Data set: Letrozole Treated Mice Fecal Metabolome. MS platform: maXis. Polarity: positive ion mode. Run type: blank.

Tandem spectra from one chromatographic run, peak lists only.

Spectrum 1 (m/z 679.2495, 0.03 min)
m/z & int \\
365.1341 & 100 \\
337.1031 & 70 \\
366.1336 & 26 \\
338.1114 & 11 \\
367.1385 & 5 \\

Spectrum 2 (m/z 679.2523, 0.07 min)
m/z & int \\
365.1326 & 100 \\
337.1018 & 54 \\
366.1359 & 17 \\
338.1073 & 8 \\
367.1385 & 4 \\

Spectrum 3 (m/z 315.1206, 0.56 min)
m/z & int \\
149.0562 & 100 \\
105.0281 & 65 \\
150.0602 & 12 \\
106.0346 & 5 \\

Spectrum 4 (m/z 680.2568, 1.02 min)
m/z & int \\
365.1329 & 100 \\
337.1017 & 68 \\
366.1358 & 20 \\
243.0940 & 8 \\
366.2558 & 5 \\

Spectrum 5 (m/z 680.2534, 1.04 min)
m/z & int \\
365.1325 & 100 \\
337.0999 & 44 \\
366.1383 & 17 \\
338.1073 & 7 \\

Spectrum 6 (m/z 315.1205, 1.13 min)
m/z & int \\
105.0285 & 100 \\
149.0555 & 87 \\
150.0592 & 23 \\
106.0345 & 8 \\

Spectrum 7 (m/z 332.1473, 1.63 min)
m/z & int \\
149.0553 & 100 \\
105.0288 & 65 \\
106.0337 & 12 \\
150.0559 & 5 \\

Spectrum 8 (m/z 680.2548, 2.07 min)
m/z & int \\
365.1336 & 100 \\
337.1048 & 40 \\
366.1382 & 19 \\
338.1049 & 14 \\

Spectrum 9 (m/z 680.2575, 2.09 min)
m/z & int \\
365.1328 & 100 \\
337.1011 & 46 \\
366.1386 & 28 \\
338.1092 & 10 \\

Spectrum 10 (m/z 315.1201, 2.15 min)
m/z & int \\
105.0290 & 100 \\
149.0558 & 89 \\
106.0325 & 14 \\
150.0578 & 8 \\
123.0750 & 5 \\

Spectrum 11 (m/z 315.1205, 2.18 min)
m/z & int \\
105.0290 & 100 \\
149.0562 & 69 \\
150.0594 & 24 \\
106.0333 & 13 \\
239.9194 & 4 \\

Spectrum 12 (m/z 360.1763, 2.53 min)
m/z & int \\
105.0289 & 100 \\
163.0713 & 44 \\
333.2404 & 13 \\
343.2543 & 10 \\
95.0421 & 10 \\
164.0638 & 7 \\
264.9164 & 7 \\
329.8759 & 6 \\
324.2208 & 6 \\
106.0465 & 6 \\

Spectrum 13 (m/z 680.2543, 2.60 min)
m/z & int \\
365.1341 & 100 \\
337.1021 & 49 \\
338.1045 & 17 \\
366.1378 & 13 \\
367.1338 & 5 \\

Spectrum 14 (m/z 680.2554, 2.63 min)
m/z & int \\
365.1360 & 100 \\
337.1021 & 59 \\
366.1371 & 24 \\
338.1081 & 21 \\
367.1401 & 9 \\
365.1885 & 6 \\

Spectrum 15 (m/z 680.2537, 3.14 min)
m/z & int \\
365.1351 & 100 \\
337.1027 & 46 \\
366.1365 & 18 \\
338.1116 & 8 \\

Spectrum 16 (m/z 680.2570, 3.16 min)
m/z & int \\
365.1353 & 100 \\
337.1024 & 46 \\
366.1360 & 26 \\
338.1085 & 6 \\

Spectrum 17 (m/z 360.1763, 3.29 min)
m/z & int \\
105.0290 & 100 \\
163.0709 & 37 \\
164.0749 & 13 \\
261.0577 & 7 \\
244.0272 & 7 \\
221.0464 & 6 \\
261.1332 & 6 \\
105.0611 & 6 \\
308.7870 & 6 \\
161.0992 & 6 \\

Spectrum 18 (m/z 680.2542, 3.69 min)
m/z & int \\
365.1344 & 100 \\
337.1032 & 48 \\
366.1373 & 27 \\
338.1064 & 6 \\

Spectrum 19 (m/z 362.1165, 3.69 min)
m/z & int \\
105.0301 & 100 \\
163.0729 & 46 \\
106.0574 & 15 \\
92.0547 & 11 \\
196.9471 & 8 \\
116.1156 & 8 \\
175.0536 & 7 \\
272.1733 & 7 \\
164.0712 & 6 \\
285.1016 & 6 \\

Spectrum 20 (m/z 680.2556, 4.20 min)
m/z & int \\
365.1345 & 100 \\
337.1031 & 54 \\
366.1355 & 25 \\
338.1046 & 15 \\
367.1417 & 5 \\
243.0947 & 4 \\

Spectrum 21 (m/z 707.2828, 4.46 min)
m/z & int \\
365.1329 & 100 \\
337.1050 & 22 \\
366.1370 & 16 \\
510.7798 & 11 \\
234.1011 & 8 \\
420.9619 & 7 \\
309.1332 & 7 \\
233.0824 & 7 \\
394.1367 & 7 \\
480.1436 & 7 \\

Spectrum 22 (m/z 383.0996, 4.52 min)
m/z & int \\
105.0289 & 100 \\
149.0576 & 83 \\
199.0408 & 32 \\
359.2588 & 12 \\
215.0224 & 10 \\
262.9396 & 10 \\
225.0576 & 10 \\
251.0465 & 9 \\
144.8871 & 9 \\
313.2050 & 9 \\

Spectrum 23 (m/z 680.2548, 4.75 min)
m/z & int \\
365.1338 & 100 \\
337.1023 & 46 \\
366.1380 & 23 \\
338.1078 & 17 \\

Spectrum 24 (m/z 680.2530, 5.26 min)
m/z & int \\
365.1347 & 100 \\
337.1032 & 53 \\
366.1379 & 31 \\
338.1056 & 11 \\
367.1416 & 6 \\

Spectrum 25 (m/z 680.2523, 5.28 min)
m/z & int \\
365.1334 & 100 \\
337.1027 & 54 \\
366.1385 & 29 \\
338.1050 & 10 \\

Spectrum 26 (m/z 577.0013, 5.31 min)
m/z & int \\
337.1025 & 100 \\
338.1025 & 19 \\
265.1784 & 13 \\
228.1147 & 9 \\
458.0348 & 9 \\
233.0722 & 8 \\
478.9934 & 8 \\
215.9986 & 8 \\
274.0863 & 8 \\
131.0697 & 8 \\

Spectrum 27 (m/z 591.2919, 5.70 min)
m/z & int \\
277.1749 & 100 \\
337.1009 & 41 \\
278.1752 & 16 \\
338.0985 & 10 \\
365.1247 & 8 \\
296.8596 & 7 \\
279.1781 & 7 \\
277.1394 & 7 \\
253.1328 & 6 \\
191.0599 & 6 \\

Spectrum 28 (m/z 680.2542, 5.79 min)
m/z & int \\
365.1339 & 100 \\
337.1018 & 46 \\
366.1380 & 18 \\
338.1086 & 6 \\

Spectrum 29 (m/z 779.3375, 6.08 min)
m/z & int \\
437.1929 & 100 \\
438.1902 & 32 \\
439.2078 & 11 \\
337.1030 & 8 \\
540.5652 & 7 \\
454.7688 & 6 \\
437.3702 & 6 \\
367.1558 & 6 \\
230.1108 & 5 \\
518.0329 & 5 \\

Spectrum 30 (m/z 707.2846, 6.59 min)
m/z & int \\
365.1332 & 100 \\
366.1346 & 37 \\
337.1019 & 30 \\
472.7697 & 12 \\
195.0303 & 10 \\
338.1139 & 10 \\
392.7361 & 10 \\
367.1400 & 9 \\
594.6044 & 9 \\
633.8800 & 8 \\

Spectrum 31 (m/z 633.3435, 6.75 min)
m/z & int \\
319.2196 & 100 \\
320.2265 & 39 \\
337.1003 & 39 \\
365.1350 & 15 \\
319.2719 & 9 \\
164.9080 & 8 \\
502.8303 & 7 \\
347.2310 & 7 \\
318.9256 & 7 \\
396.8476 & 6 \\

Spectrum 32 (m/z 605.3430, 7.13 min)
m/z & int \\
337.1038 & 100 \\
291.2269 & 21 \\
338.1068 & 21 \\

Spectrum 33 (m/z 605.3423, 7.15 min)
m/z & int \\
337.1037 & 100 \\
338.1042 & 21 \\
291.2284 & 13 \\

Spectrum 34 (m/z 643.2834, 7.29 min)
m/z & int \\
365.1329 & 100 \\
366.1313 & 37 \\
149.0534 & 16 \\
337.0984 & 12 \\
288.9456 & 7 \\
479.8826 & 7 \\
307.2402 & 6 \\
396.1334 & 5 \\
326.8491 & 5 \\
356.2029 & 5 \\

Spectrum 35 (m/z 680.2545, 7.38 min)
m/z & int \\
365.1354 & 100 \\
337.1022 & 48 \\
366.1346 & 28 \\
338.1059 & 10 \\

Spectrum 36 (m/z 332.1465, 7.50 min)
m/z & int \\
149.0573 & 100 \\
105.0291 & 74 \\
150.0598 & 11 \\
106.0303 & 7 \\

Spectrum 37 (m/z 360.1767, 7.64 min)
m/z & int \\
105.0291 & 100 \\
163.0718 & 34 \\
164.0714 & 12 \\
165.1170 & 6 \\
178.9994 & 5 \\
330.2277 & 4 \\

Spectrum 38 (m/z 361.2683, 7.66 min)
m/z & int \\
105.0292 & 100 \\
163.0721 & 33 \\
106.0312 & 14 \\
164.0737 & 10 \\
105.0822 & 8 \\
181.1267 & 6 \\
313.1938 & 5 \\
340.9317 & 4 \\
164.9105 & 4 \\
295.1833 & 4 \\

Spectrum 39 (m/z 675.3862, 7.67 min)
m/z & int \\
365.1328 & 100 \\
337.1032 & 68 \\
361.2698 & 25 \\
366.1300 & 6 \\
163.0695 & 6 \\
337.0652 & 5 \\

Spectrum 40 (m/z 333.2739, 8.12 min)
m/z & int \\
149.0559 & 100 \\
105.0300 & 67 \\
150.0607 & 10 \\
106.0314 & 9 \\

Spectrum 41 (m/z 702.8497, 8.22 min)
m/z & int \\
365.1329 & 100 \\
117.0858 & 16 \\
337.1025 & 15 \\
163.0713 & 8 \\
175.1249 & 8 \\
338.1042 & 8 \\
115.0704 & 6 \\
157.1190 & 6 \\
679.4521 & 5 \\
233.1671 & 4 \\

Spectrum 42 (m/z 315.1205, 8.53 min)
m/z & int \\
149.0558 & 100 \\
105.0299 & 94 \\
150.0592 & 12 \\
105.0847 & 8 \\
106.0315 & 7 \\
200.0820 & 7 \\
150.0762 & 6 \\
77.0324 & 6 \\
254.1349 & 6 \\
146.0431 & 5 \\

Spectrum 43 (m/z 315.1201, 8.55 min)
m/z & int \\
105.0282 & 100 \\
149.0578 & 64 \\
230.1367 & 12 \\
106.0347 & 8 \\
150.0563 & 8 \\
149.0857 & 7 \\
142.0728 & 6 \\
137.0900 & 5 \\
107.0460 & 5 \\
77.0329 & 4 \\

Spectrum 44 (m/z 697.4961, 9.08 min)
m/z & int \\
337.1031 & 100 \\
175.1288 & 17 \\
338.1024 & 16 \\
563.3748 & 12 \\
379.2716 & 11 \\
166.1306 & 10 \\
182.0245 & 10 \\
99.0753 & 9 \\
353.0763 & 9 \\
239.1395 & 8 \\

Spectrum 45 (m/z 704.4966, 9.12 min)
m/z & int \\
365.1337 & 100 \\
117.0874 & 15 \\
338.1080 & 15 \\
337.1026 & 10 \\
679.4784 & 10 \\
177.1076 & 9 \\
133.0824 & 8 \\
175.1320 & 8 \\
343.7902 & 7 \\
159.1314 & 7 \\

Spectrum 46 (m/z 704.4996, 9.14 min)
m/z & int \\
365.1354 & 100 \\
337.1035 & 15 \\
366.1407 & 10 \\
233.1705 & 8 \\
389.2469 & 7 \\
355.2658 & 6 \\
157.1236 & 6 \\
438.2829 & 6 \\
222.1761 & 5 \\
547.6957 & 5 \\

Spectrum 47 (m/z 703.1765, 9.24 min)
m/z & int \\
365.1309 & 100 \\
337.1035 & 70 \\
338.1039 & 25 \\
115.0682 & 14 \\
215.1331 & 13 \\
233.1678 & 13 \\
453.2928 & 10 \\
175.1327 & 9 \\
675.5302 & 9 \\
273.1835 & 9 \\

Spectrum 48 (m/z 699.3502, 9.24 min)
m/z & int \\
337.1023 & 100 \\
338.1033 & 16 \\
621.4274 & 12 \\
628.3954 & 9 \\
195.1435 & 8 \\
505.3326 & 8 \\
230.0220 & 7 \\
446.7140 & 7 \\
337.1570 & 7 \\
385.2344 & 7 \\

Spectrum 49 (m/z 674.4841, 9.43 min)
m/z & int \\
337.1035 & 100 \\
365.1312 & 72 \\
163.0735 & 18 \\
338.1109 & 17 \\
175.1323 & 13 \\
164.0783 & 11 \\
226.9478 & 11 \\
486.3467 & 10 \\
363.1091 & 10 \\
592.3914 & 10 \\

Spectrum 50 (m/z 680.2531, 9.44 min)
m/z & int \\
365.1343 & 100 \\
337.1034 & 52 \\
366.1372 & 26 \\
338.1040 & 11 \\

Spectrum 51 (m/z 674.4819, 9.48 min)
m/z & int \\
365.1312 & 100 \\
337.1023 & 69 \\
175.1308 & 14 \\
233.1787 & 12 \\
411.9216 & 11 \\
363.2268 & 10 \\
101.0914 & 10 \\
507.3049 & 10 \\
473.3515 & 8 \\
568.6604 & 8 \\

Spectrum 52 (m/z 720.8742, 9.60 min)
m/z & int \\
175.1292 & 100 \\
233.1724 & 66 \\
117.0878 & 57 \\
157.1179 & 52 \\
563.3746 & 37 \\
447.2863 & 30 \\
215.1560 & 25 \\
679.4578 & 24 \\
291.2132 & 22 \\
398.2709 & 20 \\

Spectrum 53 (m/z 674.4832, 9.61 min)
m/z & int \\
365.1314 & 100 \\
337.1045 & 83 \\
175.1316 & 26 \\
233.1699 & 15 \\
177.1115 & 12 \\
562.3585 & 12 \\
533.5283 & 11 \\
312.8417 & 11 \\
426.0582 & 11 \\
232.9069 & 11 \\

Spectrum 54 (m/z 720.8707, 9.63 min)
m/z & int \\
175.1300 & 100 \\
233.1729 & 68 \\
117.0870 & 45 \\
621.4194 & 38 \\
505.3375 & 36 \\
563.3761 & 35 \\
337.1035 & 29 \\
115.0709 & 29 \\
291.2095 & 28 \\
447.2958 & 27 \\

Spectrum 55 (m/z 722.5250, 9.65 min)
m/z & int \\
233.1706 & 100 \\
175.1311 & 64 \\
117.0867 & 60 \\
447.2967 & 53 \\
157.1188 & 41 \\
115.0723 & 40 \\
563.3742 & 39 \\
291.2121 & 36 \\
621.4187 & 26 \\
389.2539 & 25 \\

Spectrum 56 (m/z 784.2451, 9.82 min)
m/z & int \\
175.1317 & 100 \\
117.0878 & 75 \\
233.1699 & 42 \\
157.1165 & 33 \\
337.0989 & 28 \\
115.0717 & 24 \\
679.4570 & 20 \\
291.2134 & 18 \\
233.8095 & 18 \\
215.1445 & 17 \\

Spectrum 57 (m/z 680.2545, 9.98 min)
m/z & int \\
365.1350 & 100 \\
337.1016 & 45 \\
366.1385 & 24 \\
338.1080 & 7 \\

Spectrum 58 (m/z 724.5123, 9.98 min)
m/z & int \\
233.1720 & 100 \\
175.1303 & 98 \\
117.0876 & 76 \\
447.2897 & 68 \\
679.4619 & 66 \\
505.3369 & 63 \\
563.3792 & 61 \\
389.2512 & 53 \\
157.1197 & 42 \\
186.1210 & 40 \\

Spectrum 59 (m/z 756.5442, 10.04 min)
m/z & int \\
337.1024 & 100 \\
117.0845 & 38 \\
175.1301 & 35 \\
233.1708 & 34 \\
157.1174 & 25 \\
338.1032 & 24 \\
133.0839 & 16 \\
445.2232 & 15 \\
446.2292 & 13 \\
159.1324 & 13 \\

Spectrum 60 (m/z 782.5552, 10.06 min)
m/z & int \\
175.1290 & 100 \\
157.1191 & 46 \\
233.1710 & 31 \\
365.1313 & 26 \\
117.0873 & 22 \\
505.3316 & 20 \\
291.2142 & 20 \\
337.1026 & 20 \\
621.4015 & 18 \\
115.0721 & 17 \\

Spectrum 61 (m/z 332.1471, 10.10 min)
m/z & int \\
149.0560 & 100 \\
105.0301 & 85 \\
106.0320 & 10 \\
150.0597 & 8 \\
240.2618 & 5 \\

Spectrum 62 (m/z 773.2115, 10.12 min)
m/z & int \\
233.1740 & 100 \\
117.0858 & 42 \\
175.1283 & 41 \\
593.3857 & 41 \\
230.1452 & 35 \\
137.1039 & 34 \\
115.0708 & 34 \\
737.4981 & 29 \\
679.4636 & 29 \\
259.1676 & 29 \\

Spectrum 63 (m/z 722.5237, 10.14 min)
m/z & int \\
175.1288 & 100 \\
233.1723 & 63 \\
291.2149 & 50 \\
679.4541 & 43 \\
157.1185 & 42 \\
505.3366 & 39 \\
117.0860 & 38 \\
186.1193 & 37 \\
447.2961 & 34 \\
99.0758 & 30 \\

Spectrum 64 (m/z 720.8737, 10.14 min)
m/z & int \\
233.1725 & 100 \\
175.1295 & 66 \\
117.0868 & 62 \\
563.3754 & 59 \\
115.0725 & 47 \\
505.3325 & 43 \\
389.2496 & 41 \\
621.4165 & 34 \\
679.4669 & 30 \\
425.3064 & 27 \\

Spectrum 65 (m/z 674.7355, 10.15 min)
m/z & int \\
365.1355 & 100 \\
337.1026 & 54 \\
226.9498 & 12 \\
175.1278 & 9 \\
117.0867 & 6 \\
133.0811 & 6 \\
291.2126 & 5 \\
366.1356 & 5 \\

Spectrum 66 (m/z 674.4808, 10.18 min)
m/z & int \\
365.1324 & 100 \\
337.0988 & 40 \\
366.1359 & 18 \\
233.1738 & 14 \\
157.1168 & 9 \\
244.1619 & 9 \\
226.9446 & 9 \\
117.0862 & 8 \\
467.3069 & 8 \\
467.8119 & 8 \\

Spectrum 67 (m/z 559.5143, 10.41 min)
m/z & int \\
559.5168 & 100 \\
337.0999 & 19 \\
284.8120 & 9 \\
147.0162 & 8 \\
186.8913 & 8 \\
282.2770 & 8 \\
164.9152 & 7 \\
80.9422 & 7 \\
87.9698 & 7 \\
158.9591 & 6 \\

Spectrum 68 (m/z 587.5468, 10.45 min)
m/z & int \\
587.5449 & 100 \\
337.0951 & 15 \\
242.8406 & 14 \\
190.0157 & 13 \\
85.0610 & 9 \\
80.9419 & 8 \\
226.9451 & 7 \\
229.9961 & 7 \\
380.2350 & 7 \\
284.8077 & 7 \\

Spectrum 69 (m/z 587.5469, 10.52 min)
m/z & int \\
587.5485 & 100 \\
103.9995 & 12 \\
107.9615 & 10 \\
337.1019 & 10 \\
216.9168 & 9 \\
297.0477 & 9 \\
118.9710 & 9 \\
226.9463 & 8 \\
272.0969 & 8 \\
233.1590 & 8 \\

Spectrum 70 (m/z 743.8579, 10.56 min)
m/z & int \\
175.1303 & 100 \\
117.0865 & 74 \\
233.1722 & 58 \\
244.1615 & 46 \\
157.1168 & 45 \\
505.3381 & 44 \\
679.4565 & 41 \\
563.3814 & 35 \\
389.2474 & 32 \\
291.2164 & 31 \\

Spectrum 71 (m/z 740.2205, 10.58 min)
m/z & int \\
117.0866 & 100 \\
175.1289 & 62 \\
233.1711 & 54 \\
157.1169 & 39 \\
505.3319 & 35 \\
737.4996 & 33 \\
291.2144 & 26 \\
563.3732 & 24 \\
87.0388 & 22 \\
389.2515 & 21 \\

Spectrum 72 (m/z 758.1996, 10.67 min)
m/z & int \\
233.1712 & 100 \\
175.1281 & 83 \\
157.1180 & 75 \\
115.0695 & 55 \\
117.0887 & 51 \\
445.2310 & 50 \\
737.4952 & 40 \\
291.2158 & 29 \\
226.9501 & 29 \\
375.2345 & 28 \\

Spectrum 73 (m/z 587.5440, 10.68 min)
m/z & int \\
587.5491 & 100 \\
337.1006 & 17 \\
90.9739 & 15 \\
216.9186 & 12 \\
140.9659 & 11 \\
132.9833 & 9 \\
327.0215 & 9 \\
158.9632 & 8 \\
198.9912 & 8 \\
255.0613 & 8 \\

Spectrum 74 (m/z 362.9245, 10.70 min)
m/z & int \\
105.0280 & 100 \\
163.0728 & 48 \\
90.9719 & 12 \\
106.0318 & 8 \\
158.9755 & 7 \\
104.0007 & 6 \\
164.0751 & 5 \\
243.1033 & 5 \\
274.1385 & 5 \\

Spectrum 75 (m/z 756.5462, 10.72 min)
m/z & int \\
175.1302 & 100 \\
117.0861 & 83 \\
233.1710 & 74 \\
157.1186 & 49 \\
445.2376 & 33 \\
115.0695 & 32 \\
179.1113 & 29 \\
447.2905 & 29 \\
563.3704 & 28 \\
186.1236 & 27 \\

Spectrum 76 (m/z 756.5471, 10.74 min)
m/z & int \\
117.0866 & 100 \\
175.1288 & 82 \\
233.1718 & 59 \\
115.0704 & 35 \\
291.2100 & 25 \\
349.2548 & 23 \\
737.5146 & 22 \\
273.1915 & 21 \\
447.2932 & 21 \\
206.1380 & 21 \\

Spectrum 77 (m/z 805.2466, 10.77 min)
m/z & int \\
175.1293 & 100 \\
157.1165 & 72 \\
117.0874 & 65 \\
226.9492 & 44 \\
233.1698 & 41 \\
802.8865 & 38 \\
186.1198 & 30 \\
503.3135 & 29 \\
496.3258 & 29 \\
101.0909 & 27 \\

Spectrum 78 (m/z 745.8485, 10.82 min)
m/z & int \\
117.0861 & 100 \\
389.2450 & 91 \\
679.4601 & 72 \\
505.3280 & 69 \\
233.1711 & 68 \\
737.5001 & 66 \\
447.2920 & 64 \\
291.2196 & 55 \\
87.0394 & 52 \\
554.3627 & 52 \\

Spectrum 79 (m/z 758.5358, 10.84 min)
m/z & int \\
117.0873 & 100 \\
445.2340 & 49 \\
337.1031 & 41 \\
175.1300 & 38 \\
233.1715 & 34 \\
737.5016 & 21 \\
157.1177 & 21 \\
371.2370 & 20 \\
291.2098 & 18 \\
389.2496 & 18 \\

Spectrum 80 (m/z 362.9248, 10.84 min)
m/z & int \\
105.0291 & 100 \\
163.0708 & 47 \\
106.0334 & 23 \\
158.9638 & 14 \\
188.1201 & 12 \\
90.9759 & 10 \\
119.0833 & 10 \\
164.9151 & 8 \\
217.1078 & 6 \\
164.0690 & 5 \\

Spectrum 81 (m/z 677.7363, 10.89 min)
m/z & int \\
365.1336 & 100 \\
337.1022 & 47 \\
366.1380 & 18 \\
338.1051 & 6 \\

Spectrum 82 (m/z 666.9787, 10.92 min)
m/z & int \\
226.9483 & 100 \\
353.0810 & 25 \\
337.1033 & 24 \\
338.1062 & 19 \\
563.3756 & 16 \\
627.4107 & 13 \\
362.9286 & 13 \\
643.7857 & 11 \\
115.0718 & 11 \\
565.3542 & 11 \\

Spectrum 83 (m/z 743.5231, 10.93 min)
m/z & int \\
233.1715 & 100 \\
175.1295 & 94 \\
157.1202 & 60 \\
117.0869 & 58 \\
505.3320 & 54 \\
737.5078 & 49 \\
679.4603 & 46 \\
115.0723 & 43 \\
447.2937 & 43 \\
621.4209 & 43 \\

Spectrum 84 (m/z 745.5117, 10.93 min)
m/z & int \\
745.5084 & 100 \\
233.1708 & 64 \\
737.5078 & 64 \\
447.2945 & 62 \\
563.3763 & 54 \\
117.0877 & 45 \\
679.4571 & 44 \\
738.5054 & 42 \\
115.0702 & 41 \\
157.1182 & 36 \\

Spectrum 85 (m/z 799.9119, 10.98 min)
m/z & int \\
117.0874 & 100 \\
233.1706 & 62 \\
175.1281 & 40 \\
563.3730 & 26 \\
157.1127 & 24 \\
467.3059 & 23 \\
679.4595 & 21 \\
795.5602 & 21 \\
737.5006 & 20 \\
306.2052 & 19 \\

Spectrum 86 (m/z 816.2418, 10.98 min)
m/z & int \\
117.0864 & 100 \\
175.1299 & 85 \\
233.1736 & 38 \\
157.1202 & 32 \\
87.0384 & 20 \\
291.2195 & 20 \\
115.0684 & 19 \\
367.2646 & 17 \\
410.8532 & 17 \\
389.2484 & 16 \\

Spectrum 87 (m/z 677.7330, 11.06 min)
m/z & int \\
365.1337 & 100 \\
337.1033 & 48 \\
366.1382 & 19 \\
338.1034 & 9 \\

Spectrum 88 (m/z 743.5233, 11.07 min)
m/z & int \\
175.1294 & 100 \\
117.0876 & 74 \\
233.1717 & 65 \\
157.1192 & 62 \\
563.3771 & 56 \\
244.1626 & 56 \\
389.2528 & 55 \\
447.2956 & 54 \\
186.1198 & 52 \\
679.4603 & 49 \\

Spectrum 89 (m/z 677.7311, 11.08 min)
m/z & int \\
365.1343 & 100 \\
337.1029 & 51 \\
366.1386 & 19 \\
338.1068 & 8 \\

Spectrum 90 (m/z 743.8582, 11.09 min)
m/z & int \\
233.1718 & 100 \\
175.1297 & 88 \\
679.4574 & 85 \\
117.0879 & 83 \\
157.1192 & 68 \\
505.3320 & 66 \\
563.3784 & 56 \\
447.2901 & 51 \\
737.4962 & 47 \\
186.1214 & 47 \\

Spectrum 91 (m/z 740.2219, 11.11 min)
m/z & int \\
175.1305 & 100 \\
233.1707 & 75 \\
186.1213 & 72 \\
117.0883 & 71 \\
447.2912 & 57 \\
679.4623 & 57 \\
291.2163 & 49 \\
157.1176 & 49 \\
389.2490 & 46 \\
737.4952 & 45 \\

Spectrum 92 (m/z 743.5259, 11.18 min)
m/z & int \\
233.1710 & 100 \\
117.0867 & 92 \\
175.1301 & 72 \\
447.2930 & 62 \\
563.3740 & 56 \\
505.3347 & 52 \\
737.5035 & 52 \\
621.4197 & 51 \\
115.0701 & 46 \\
467.3069 & 42 \\

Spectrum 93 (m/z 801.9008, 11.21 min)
m/z & int \\
175.1294 & 100 \\
117.0877 & 63 \\
563.3742 & 60 \\
233.1729 & 37 \\
505.3244 & 29 \\
157.1176 & 26 \\
331.2183 & 23 \\
737.4982 & 21 \\
115.0718 & 20 \\
291.2139 & 19 \\

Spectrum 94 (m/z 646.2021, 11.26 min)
m/z & int \\
337.1014 & 100 \\
175.1274 & 17 \\
233.1740 & 15 \\
365.1361 & 14 \\
419.2656 & 14 \\
460.2985 & 13 \\
447.3013 & 12 \\
491.3243 & 11 \\
195.1422 & 10 \\
226.9483 & 10 \\

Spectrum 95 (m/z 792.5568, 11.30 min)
m/z & int \\
117.0880 & 100 \\
175.1308 & 84 \\
157.1206 & 60 \\
233.1721 & 44 \\
291.2148 & 25 \\
215.1592 & 25 \\
352.8960 & 21 \\
447.3005 & 20 \\
159.1347 & 19 \\
115.0728 & 18 \\

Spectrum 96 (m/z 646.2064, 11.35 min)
m/z & int \\
337.0994 & 100 \\
158.9589 & 20 \\
233.1707 & 16 \\
216.9195 & 15 \\
175.1288 & 13 \\
365.1296 & 13 \\
338.1029 & 11 \\
644.6826 & 10 \\
230.1463 & 10 \\
118.0910 & 10 \\

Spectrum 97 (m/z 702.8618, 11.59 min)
m/z & int \\
365.1337 & 100 \\
226.9489 & 36 \\
362.9261 & 22 \\
430.9157 & 22 \\
233.1726 & 18 \\
163.0704 & 16 \\
337.1043 & 16 \\
175.1300 & 12 \\
294.9436 & 11 \\
197.1104 & 10 \\

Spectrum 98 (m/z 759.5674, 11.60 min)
m/z & int \\
233.1738 & 100 \\
175.1302 & 90 \\
445.2310 & 63 \\
117.0864 & 50 \\
157.1190 & 39 \\
447.2935 & 27 \\
291.2119 & 25 \\
563.3723 & 24 \\
389.2516 & 23 \\
679.4584 & 21 \\

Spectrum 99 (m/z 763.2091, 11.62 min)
m/z & int \\
175.1306 & 100 \\
737.5005 & 77 \\
117.0876 & 65 \\
157.1201 & 56 \\
438.2847 & 45 \\
447.2949 & 43 \\
291.2176 & 39 \\
409.7662 & 38 \\
186.1194 & 34 \\
563.3770 & 34 \\

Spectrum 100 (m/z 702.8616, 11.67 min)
m/z & int \\
365.1329 & 100 \\
226.9478 & 50 \\
430.9185 & 32 \\
362.9220 & 14 \\
337.1008 & 10 \\
233.1715 & 9 \\
87.0387 & 8 \\
202.1275 & 8 \\
389.2440 & 8 \\
435.2562 & 7 \\

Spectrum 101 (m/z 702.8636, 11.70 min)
m/z & int \\
365.1332 & 100 \\
226.9467 & 66 \\
645.3654 & 19 \\
158.9585 & 14 \\
235.1556 & 13 \\
646.3622 & 10 \\
362.9237 & 10 \\
216.9212 & 10 \\
252.8687 & 9 \\
233.8051 & 9 \\

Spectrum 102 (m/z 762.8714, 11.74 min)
m/z & int \\
233.1723 & 100 \\
175.1289 & 90 \\
157.1189 & 90 \\
117.0859 & 83 \\
563.3769 & 66 \\
737.4990 & 62 \\
447.2945 & 59 \\
505.3366 & 58 \\
291.2168 & 51 \\
621.4135 & 51 \\

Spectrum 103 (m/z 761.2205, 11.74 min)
m/z & int \\
175.1304 & 100 \\
117.0867 & 92 \\
233.1754 & 54 \\
157.1181 & 52 \\
445.2281 & 48 \\
447.2972 & 35 \\
737.4964 & 34 \\
291.2153 & 33 \\
467.3110 & 30 \\
409.2650 & 28 \\

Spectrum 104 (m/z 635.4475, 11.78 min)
m/z & int \\
226.9457 & 100 \\
365.1355 & 32 \\
362.9249 & 23 \\
337.0995 & 19 \\
117.0855 & 13 \\
175.1271 & 13 \\
252.8855 & 12 \\
467.3093 & 12 \\
216.9255 & 12 \\
430.9197 & 12 \\

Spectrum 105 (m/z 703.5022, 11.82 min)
m/z & int \\
365.1318 & 100 \\
226.9477 & 35 \\
362.9250 & 13 \\
117.0884 & 12 \\
337.1010 & 11 \\
366.1323 & 8 \\
430.9128 & 8 \\
233.1663 & 5 \\
163.0692 & 5 \\
294.9342 & 5 \\

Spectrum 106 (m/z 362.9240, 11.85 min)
m/z & int \\
105.0282 & 100 \\
163.0733 & 24 \\
158.9628 & 11 \\
164.0774 & 6 \\
106.0348 & 6 \\
90.9657 & 5 \\
217.0724 & 5 \\
243.0835 & 4 \\

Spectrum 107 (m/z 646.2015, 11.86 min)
m/z & int \\
337.1040 & 100 \\
108.0829 & 11 \\
273.1815 & 11 \\
157.1203 & 10 \\
431.2625 & 10 \\
563.3763 & 10 \\
433.2687 & 10 \\
186.1180 & 9 \\
400.2537 & 9 \\
244.1629 & 9 \\

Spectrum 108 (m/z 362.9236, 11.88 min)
m/z & int \\
105.0289 & 100 \\
163.0661 & 25 \\
158.9593 & 20 \\
106.0312 & 18 \\
106.0521 & 7 \\
135.0405 & 7 \\
164.0823 & 7 \\
159.0964 & 6 \\
90.9736 & 6 \\
124.0378 & 6 \\

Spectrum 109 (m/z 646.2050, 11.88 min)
m/z & int \\
337.1038 & 100 \\
563.3719 & 12 \\
598.4255 & 12 \\
399.9246 & 10 \\
505.3305 & 9 \\
216.9223 & 9 \\
243.8167 & 9 \\
577.8764 & 8 \\
101.0960 & 8 \\
488.6511 & 7 \\

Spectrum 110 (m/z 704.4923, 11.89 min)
m/z & int \\
365.1344 & 100 \\
226.9475 & 20 \\
366.1378 & 12 \\
362.9189 & 8 \\
430.9080 & 6 \\
157.1201 & 5 \\

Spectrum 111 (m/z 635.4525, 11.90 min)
m/z & int \\
226.9490 & 100 \\
365.1306 & 27 \\
362.9221 & 19 \\
467.3126 & 15 \\
380.2407 & 13 \\
337.0987 & 12 \\
391.2309 & 11 \\
338.1062 & 11 \\
496.3188 & 11 \\
569.3748 & 10 \\

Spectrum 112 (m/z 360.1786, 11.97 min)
m/z & int \\
105.0298 & 100 \\
163.0704 & 38 \\
106.0289 & 11 \\
105.0526 & 6 \\
90.9714 & 6 \\
158.9610 & 6 \\
358.2242 & 5 \\
233.1675 & 4 \\
263.1169 & 4 \\
298.1456 & 4 \\

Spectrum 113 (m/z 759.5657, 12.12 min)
m/z & int \\
233.1718 & 100 \\
175.1295 & 85 \\
157.1189 & 63 \\
505.3321 & 54 \\
445.2299 & 53 \\
389.2444 & 46 \\
438.2808 & 37 \\
737.5143 & 34 \\
117.0868 & 34 \\
563.3718 & 34 \\

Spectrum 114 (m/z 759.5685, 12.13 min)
m/z & int \\
233.1730 & 100 \\
117.0870 & 91 \\
157.1175 & 74 \\
175.1297 & 69 \\
447.2926 & 51 \\
445.2352 & 50 \\
737.5107 & 46 \\
115.0700 & 39 \\
291.2163 & 37 \\
186.1219 & 35 \\

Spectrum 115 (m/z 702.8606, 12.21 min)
m/z & int \\
365.1311 & 100 \\
226.9485 & 82 \\
158.9591 & 22 \\
563.3656 & 17 \\
200.9456 & 12 \\
570.3664 & 12 \\
458.9543 & 10 \\
501.9987 & 10 \\
362.9297 & 10 \\
578.3643 & 10 \\

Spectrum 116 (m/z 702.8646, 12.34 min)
m/z & int \\
365.1372 & 100 \\
226.9477 & 63 \\
362.9210 & 21 \\
298.9698 & 16 \\
301.1303 & 11 \\
410.8409 & 10 \\
447.2987 & 10 \\
496.3173 & 9 \\
612.4276 & 9 \\
700.1467 & 9 \\

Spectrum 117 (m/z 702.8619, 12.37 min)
m/z & int \\
365.1357 & 100 \\
226.9484 & 75 \\
294.9338 & 12 \\
337.1074 & 11 \\
308.1830 & 10 \\
317.8683 & 9 \\
87.0441 & 8 \\
223.9552 & 8 \\
490.3077 & 7 \\
685.9651 & 7 \\

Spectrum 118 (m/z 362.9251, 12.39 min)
m/z & int \\
105.0290 & 100 \\
163.0703 & 38 \\
90.9715 & 16 \\
164.0738 & 16 \\
158.9639 & 11 \\
77.0297 & 10 \\
163.0395 & 9 \\
338.1454 & 8 \\
320.1427 & 8 \\
226.9388 & 7 \\
